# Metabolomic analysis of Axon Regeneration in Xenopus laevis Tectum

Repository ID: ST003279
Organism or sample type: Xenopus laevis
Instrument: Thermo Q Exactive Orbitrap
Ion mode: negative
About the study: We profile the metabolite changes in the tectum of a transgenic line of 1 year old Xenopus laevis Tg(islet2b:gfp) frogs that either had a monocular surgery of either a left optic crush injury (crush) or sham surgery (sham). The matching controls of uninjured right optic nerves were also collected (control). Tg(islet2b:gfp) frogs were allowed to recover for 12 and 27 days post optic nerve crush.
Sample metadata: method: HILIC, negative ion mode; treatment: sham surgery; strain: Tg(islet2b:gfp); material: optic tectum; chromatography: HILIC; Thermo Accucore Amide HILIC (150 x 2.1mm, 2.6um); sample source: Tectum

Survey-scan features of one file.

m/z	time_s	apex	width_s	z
146.9378	157	7.2e3	8	-
195.8153	157	7.0e3	8	-
219.8551	157	6.4e3	4	-
271.0065	157	5.7e3	17	-
339.2002	157	5.2e3	23	-
762.5093	157	4.7e3	30	-
167.9311	157	4.3e3	17	-
218.1014	157	3.9e3	14	-
178.9766	159	1.4e5	5	-
186.1031	159	1.2e5	13	-
173.0844	159	5.8e4	6	-
172.0835	159	3.7e4	4	-
156.0559	159	2.2e4	5	-
112.9874	159	5.9e3	5	-
318.0874	159	5.5e3	6	-
218.0876	159	4.0e3	21	-
194.9882	160	1.8e4	24	-
146.9651	161	6.6e3	10	-
172.0655	161	4.5e3	9	-
172.1473	161	3.8e3	7	-
193.8151	162	1.0e5	16	-
181.0361	162	5.7e4	12	-
136.0336	162	1.7e4	5	-
156.0558	162	1.6e4	8	-
173.0042	162	1.3e4	15	-
321.1030	162	9.0e3	15	-
203.0183	162	8.0e3	10	-
105.0182	162	7.1e3	4	-
346.1871	162	6.0e3	14	-
232.9294	162	5.6e3	14	-
170.9435	162	4.4e3	12	-
172.0271	162	3.8e3	10	-
92.0058	165	1.2e5	5	-
84.9499	165	1.1e5	5	-
82.9707	165	1.0e5	31	-
118.0135	165	1.0e4	5	-
138.0046	165	8.4e3	7	-
130.9557	165	7.1e3	5	-
219.8552	165	5.8e3	7	-
218.9925	165	4.1e3	13	-
181.0361	166	5.4e4	6	1
171.0072	166	3.7e4	5	-
164.0041	166	2.2e4	7	-
300.0970	166	1.1e4	13	1
231.0709	166	1.1e4	5	-
179.8413	166	5.1e3	5	-
256.0773	166	5.0e3	12	-
238.0930	166	4.9e3	12	-
173.0844	167	8.2e4	5	-
148.0065	167	6.7e4	5	-
391.1894	167	6.0e4	5	-
139.0010	167	4.1e4	4	-
218.1031	167	4.1e4	5	1
68.9944	167	3.9e4	16	-
172.0904	167	3.6e4	6	-
381.1605	167	3.5e4	5	-
135.9700	167	3.3e4	5	-
345.1837	167	3.1e4	5	-
257.0531	167	3.0e4	5	-
144.9909	167	2.7e4	8	-
191.0000	167	2.4e4	20	-
206.0125	167	2.0e4	5	-
254.0802	167	1.6e4	5	-
302.0651	167	1.3e4	5	-
158.8459	167	1.2e4	6	-
172.0933	167	1.2e4	8	-
187.8604	167	1.1e4	8	-
383.1576	167	1.1e4	5	-
259.0501	167	9.7e3	5	-
433.2364	167	9.1e3	4	-
219.0905	167	8.8e3	5	-
162.9020	167	8.3e3	5	-
190.0538	167	7.9e3	6	-
284.0811	167	7.4e3	5	-
419.2207	167	7.3e3	9	-
190.0036	167	7.0e3	19	-
281.0994	167	6.9e3	12	-
199.7995	167	6.4e3	7	-
332.0966	167	6.2e3	5	-
115.0026	167	5.4e3	15	-
131.9893	167	4.9e3	7	-
185.0217	167	4.9e3	10	-
188.8970	167	4.6e3	7	-
136.0273	167	4.4e3	16	-
378.9454	167	4.4e3	8	-
172.8672	167	4.2e3	8	-
87.7179	167	4.1e3	12	-
150.0023	167	3.9e3	7	-
144.0558	167	3.8e3	9	-
288.0880	168	4.3e3	7	-
332.1232	168	3.9e3	5	-
993.7754	168	3.7e3	10	-
107.9927	171	1.7e4	4	-
265.1481	172	6.7e3	8	-
205.8393	173	1.2e5	7	-
258.0468	173	1.1e5	15	-
207.8364	173	1.0e5	13	-
84.9500	173	9.8e4	16	-
134.8648	173	9.7e4	3	-
257.8194	173	9.3e4	4	-
255.8223	173	9.1e4	4	-
164.8354	173	7.4e4	5	-
136.8621	173	7.2e4	4	-
190.9280	173	7.1e4	3	-
198.8080	173	6.1e4	12	1
187.8605	173	4.7e4	3	-
139.0010	173	4.1e4	13	-
209.8335	173	3.6e4	13	-
235.9261	173	3.4e4	7	-
128.9586	173	3.1e4	6	-
186.0014	173	2.8e4	6	-
259.8166	173	2.7e4	8	-
164.0041	173	2.7e4	14	-
189.8576	173	2.7e4	4	-
180.8991	173	2.3e4	4	-
218.1031	173	2.3e4	14	-
170.8702	173	2.1e4	4	-
180.9725	173	2.0e4	3	-
218.8170	173	1.8e4	14	-
197.8121	173	1.7e4	10	-
383.1576	173	1.7e4	4	1
222.8297	173	1.6e4	7	-
105.9593	173	1.5e4	8	-
105.0182	173	1.5e4	8	-
236.0959	173	1.4e4	16	-
118.0135	173	1.4e4	7	-
220.8141	173	1.4e4	14	-
594.3229	173	1.3e4	8	-
224.8267	173	1.3e4	9	-
252.0144	173	1.2e4	4	-
155.9697	173	1.2e4	13	-
146.9378	173	1.2e4	4	-
189.9311	173	1.2e4	16	-
382.1638	173	1.1e4	4	-
172.0634	173	1.1e4	13	-
166.8325	173	1.1e4	5	-
215.8683	173	1.1e4	5	-
248.9606	173	1.1e4	16	-
129.9748	173	1.1e4	7	-
153.9913	173	1.0e4	15	-
249.0994	173	9.8e3	4	-
172.1095	173	9.6e3	6	-
172.8672	173	9.3e3	4	-
221.8523	173	9.2e3	15	-
182.8961	173	9.0e3	4	-
179.8397	173	8.8e3	13	-
225.8971	173	8.7e3	6	-
197.8009	173	8.5e3	10	-
173.0043	173	8.5e3	4	-
249.9421	173	8.4e3	13	-
270.0655	173	8.3e3	17	-
161.8417	173	8.2e3	4	-
275.8244	173	8.2e3	5	-
181.8369	173	8.2e3	14	-
102.9557	173	8.0e3	4	-
219.8552	173	8.0e3	15	-
316.9481	173	7.7e3	4	-
209.0613	173	7.7e3	4	-
192.9284	173	7.7e3	4	-
311.1691	173	7.1e3	9	-
318.0875	173	7.1e3	16	-
217.8654	173	6.9e3	6	-
203.8441	173	6.8e3	8	-
172.0944	173	6.8e3	5	-
126.9213	173	6.7e3	4	-
258.8194	173	6.7e3	12	-
265.8512	173	5.7e3	6	-
177.8442	173	5.4e3	20	-
107.9846	173	5.0e3	5	-
211.8307	173	5.0e3	13	-
197.7790	173	4.9e3	16	-
126.9040	173	4.8e3	9	-
188.9327	173	4.8e3	6	-
161.8491	173	4.5e3	16	-
179.9022	173	4.5e3	13	-
204.9437	173	4.2e3	6	-
197.8352	173	4.1e3	10	-
226.8238	173	4.1e3	13	-
297.8694	173	4.0e3	7	-
222.8111	173	3.9e3	15	-
362.9701	173	3.9e3	30	-
352.0730	174	5.9e4	4	1
336.0782	174	3.4e4	23	1
84.9894	174	2.4e4	4	-
224.9827	174	2.2e4	4	-
148.9517	174	2.0e4	6	-
208.9875	174	1.3e4	12	-
273.8274	174	9.8e3	5	-
262.9762	174	9.8e3	21	-
387.0784	176	4.7e3	17	-
134.0463	177	1.7e4	12	-
136.8620	178	6.0e4	4	-
198.8080	178	5.7e4	5	-
164.8354	178	5.1e4	4	-
68.9944	178	4.2e4	10	-
381.1606	178	3.9e4	15	-
156.0559	178	3.6e4	8	-
345.1838	178	3.0e4	8	1
186.0015	178	2.6e4	12	-
194.9882	178	1.8e4	36	-
392.1928	178	1.4e4	9	-
300.0970	178	1.3e4	15	-
264.1357	178	1.2e4	13	-
219.0906	178	1.1e4	12	-
197.8132	178	9.2e3	10	-
433.2363	178	7.7e3	13	-
202.8022	178	7.5e3	15	-
157.8703	178	7.2e3	8	-
253.8271	178	5.2e3	9	-
247.1283	178	5.1e3	17	-
160.8383	178	4.8e3	20	-
259.0013	178	4.6e3	17	-
224.0772	178	4.6e3	24	-
423.2076	178	4.3e3	13	-
329.1316	178	4.2e3	18	-
380.9427	178	4.0e3	10	-
193.8151	179	1.4e5	15	-
220.1001	179	7.0e3	14	-
135.0038	179	6.5e3	14	-
789.4745	179	5.6e3	7	-
87.7207	179	4.4e3	13	-
117.0196	179	4.3e3	20	-
162.8354	179	4.0e3	12	-
197.8025	180	1.8e4	13	-
134.8629	180	5.4e3	17	-
172.0904	181	4.2e4	7	-
123.9011	181	4.1e4	12	-
155.8734	181	3.2e4	10	-
135.9701	181	1.9e4	7	-
172.0949	181	1.2e4	9	-
110.9989	181	1.0e4	22	-
199.7994	181	6.0e3	12	-
199.8101	181	5.4e3	19	-
158.0716	181	4.6e3	12	-
131.0353	181	4.4e3	10	-
300.0316	181	3.8e3	19	-
144.0558	181	3.7e3	6	-
193.8152	182	1.4e5	5	-
134.8651	182	1.1e5	12	-
136.8622	182	7.7e4	9	-
151.0254	182	7.7e4	4	-
172.0841	182	6.1e4	5	-
172.0912	182	5.1e4	12	1
190.9280	182	4.7e4	8	-
260.1408	182	3.8e4	10	1
236.0870	182	3.7e4	14	-
200.8051	182	3.5e4	16	-
246.1250	182	3.4e4	9	-
105.0182	182	1.8e4	4	-
250.1118	182	1.5e4	10	1
158.8460	182	1.4e4	14	-
157.8718	182	1.3e4	8	-
114.0164	182	1.3e4	12	-
298.0967	182	1.3e4	8	-
259.0502	182	1.2e4	8	-
138.8592	182	1.2e4	12	-
172.1474	182	1.1e4	4	-
105.9593	182	1.1e4	4	-
114.9887	182	1.0e4	58	-
321.1031	182	9.4e3	8	-
277.1309	182	8.4e3	15	-
172.0268	182	8.4e3	10	-
287.1517	182	8.4e3	12	-
263.1152	182	8.4e3	8	-
135.0749	182	6.2e3	12	-
231.0711	182	6.0e3	3	-
256.8222	182	5.9e3	12	-
121.0033	182	5.9e3	14	-
257.0470	182	5.6e3	12	-
268.1824	182	5.2e3	5	-
157.9669	182	4.7e3	9	-
293.0896	182	4.5e3	12	-
305.9635	182	4.5e3	7	-
405.2050	182	4.5e3	15	-
164.8992	182	4.1e3	37	-
223.8494	182	3.7e3	15	-
144.9909	183	3.2e4	19	-
87.7180	183	5.0e3	4	-
789.4409	183	4.9e3	4	-
160.8415	185	1.1e5	4	-
197.0313	185	9.4e3	7	-
195.8056	185	6.1e3	9	-
162.9816	187	1.3e5	15	-
179.9800	187	6.4e3	4	-
248.9734	187	6.0e3	17	-
68.9944	189	3.2e4	6	-
134.8650	191	7.8e4	5	-
91.0009	191	5.1e4	5	-
164.0040	191	5.9e3	5	-
136.8620	194	1.2e5	9	-
148.0065	194	7.9e4	9	-
136.8610	194	4.2e4	7	-
156.0559	194	2.5e4	4	-
265.0193	194	1.0e4	9	-
248.9605	194	9.3e3	8	-
146.9378	194	8.5e3	9	-
136.0336	194	4.8e3	3	-
162.9816	195	7.2e4	12	-
247.0631	195	4.4e3	16	-
107.9927	196	4.2e4	9	-
137.0082	196	1.7e4	8	-
91.0038	198	5.7e4	6	-
91.0107	198	7.7e3	4	-
90.9935	198	7.4e3	5	-
162.8383	199	7.0e4	13	-
128.9586	199	4.0e4	10	-
190.9280	199	4.0e4	4	-
234.9875	199	3.9e4	8	-
138.8592	199	3.2e4	6	-
197.0312	199	3.2e4	8	-
172.0904	199	3.0e4	16	-
180.9725	199	2.7e4	10	-
185.0217	199	2.5e4	9	-
187.0023	199	2.5e4	7	-
156.0559	199	2.2e4	4	-
134.0463	199	1.7e4	8	-
259.9633	199	1.6e4	4	-
195.0506	199	1.4e4	16	-
218.1031	199	1.3e4	10	-
321.1031	199	1.2e4	12	-
91.0053	199	1.1e4	5	-
129.9748	199	1.0e4	12	-
163.0048	199	1.0e4	4	-
316.9482	199	9.1e3	4	-
75.0075	199	7.8e3	6	-
187.0188	199	7.5e3	16	-
196.9466	199	7.4e3	18	-
188.9994	199	7.0e3	12	-
137.0054	199	6.8e3	9	-
103.0025	199	6.5e3	7	-
281.9688	199	6.4e3	4	-
276.0992	199	6.1e3	7	-
293.0896	199	6.1e3	7	-
263.1152	199	4.8e3	10	-
152.0224	199	4.8e3	8	-
190.0539	199	3.8e3	12	-
91.0114	200	9.7e3	12	-
90.9794	200	9.4e3	6	-
82.9707	202	8.4e4	8	-
162.8385	204	1.2e5	4	-
173.0845	204	1.1e5	6	-
93.0067	204	9.7e4	9	-
193.8152	204	9.3e4	4	-
190.9281	204	6.4e4	4	-
172.0834	204	6.1e4	5	-
205.8394	204	4.8e4	4	-
156.0559	204	4.3e4	6	-
214.0216	204	4.2e4	4	-
164.8355	204	4.1e4	4	-
180.9726	204	3.5e4	4	-
248.9608	204	2.0e4	4	-
134.0463	204	1.9e4	3	-
157.8718	204	1.7e4	6	-
129.9749	204	1.6e4	4	-
236.9847	204	1.5e4	4	-
209.8335	204	1.4e4	4	-
172.0799	204	1.3e4	5	-
221.8524	204	1.2e4	6	-
219.8553	204	1.2e4	5	-
170.8703	204	1.2e4	5	-
172.0776	204	1.2e4	7	-
172.1470	204	1.1e4	6	-
137.0054	204	1.1e4	4	-
115.0027	204	1.0e4	4	-
172.0269	204	9.5e3	6	-
172.0976	204	8.7e3	7	-
246.9477	204	8.0e3	6	-
189.0208	204	6.8e3	4	-
103.0026	204	6.4e3	3	-
170.0232	204	6.0e3	6	-
150.0024	204	5.9e3	4	-
256.0774	204	4.3e3	17	-
145.0305	204	4.0e3	6	-
178.9767	205	8.9e4	7	-
68.9945	205	3.3e4	13	-
144.9909	205	2.4e4	10	-
68.9944	208	3.5e4	4	-
134.0462	208	1.0e4	5	-
112.9875	208	6.2e3	5	-
190.9279	209	3.9e4	5	-
221.8004	212	1.3e5	4	-
223.7986	212	1.1e5	4	-
198.8080	212	1.1e5	4	-
156.0560	212	1.0e5	4	-
138.8593	212	9.6e4	4	-
125.8993	212	9.2e4	4	-
232.1091	212	9.1e4	4	-
231.9317	212	8.7e4	4	-
128.9586	212	8.4e4	3	-
245.9475	212	7.6e4	4	-
225.7957	212	6.8e4	4	-
180.8991	212	6.5e4	4	-
125.8981	212	5.4e4	4	-
203.7988	212	4.7e4	4	-
170.8702	212	4.6e4	4	-
345.1838	212	4.4e4	3	-
234.9876	212	4.2e4	4	-
135.9701	212	4.1e4	4	-
107.9927	212	4.1e4	7	-
209.8335	212	3.9e4	4	-
